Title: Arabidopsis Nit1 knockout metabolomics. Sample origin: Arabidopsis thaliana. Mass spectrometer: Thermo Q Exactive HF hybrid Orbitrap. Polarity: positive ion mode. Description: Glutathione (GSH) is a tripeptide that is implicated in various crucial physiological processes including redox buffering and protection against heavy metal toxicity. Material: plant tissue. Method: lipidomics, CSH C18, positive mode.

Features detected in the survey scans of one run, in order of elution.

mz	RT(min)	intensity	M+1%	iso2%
937.8212	11.54	1.1e6	67	-
989.8526	11.54	7.2e5	64	27
397.3836	11.59	4.8e5	37	-
891.7943	11.61	2.9e6	71	26
613.5717	11.61	2.7e6	49	-
917.8097	11.61	1.8e6	72	20
1058.9999	11.61	1.0e6	91	37
404.7784	11.61	8.8e5	44	-
808.5501	11.61	8.4e5	55	-
853.7782	11.61	7.4e5	64	-
414.2702	11.61	6.1e5	-	-
279.1777	11.61	5.0e5	-	-
338.3421	11.61	4.8e5	-	-
552.5589	11.61	4.4e5	-	-
630.5982	11.62	9.1e5	52	-
214.0743	11.62	7.0e5	-	-
551.5556	11.64	1.1e6	-	-
279.1522	11.64	8.0e5	-	-
1034.9285	11.64	6.8e5	-	-
1016.9175	11.64	4.2e6	77	31
313.2893	11.65	1.4e6	-	-
189.1640	11.65	1.4e6	-	-
215.1797	11.65	1.1e6	-	-
273.2579	11.65	1.1e6	-	-
201.1640	11.65	8.6e5	-	-
301.2893	11.65	7.2e5	-	-
746.6307	11.65	6.8e5	-	-
257.2267	11.66	2.3e6	22	-
287.2737	11.66	2.2e6	-	-
386.3783	11.66	1.9e6	-	-
371.3181	11.66	9.2e5	-	-
245.2267	11.66	9.1e5	-	-
261.2582	11.66	7.5e5	-	-
737.6960	11.66	6.0e5	-	-
193.1955	11.66	5.4e5	-	-
175.1484	11.67	3.4e6	-	-
244.2146	11.67	7.4e5	-	-
939.8725	11.67	7.0e5	-	-
271.2424	11.67	6.2e5	-	-
370.3437	11.67	3.7e6	-	-
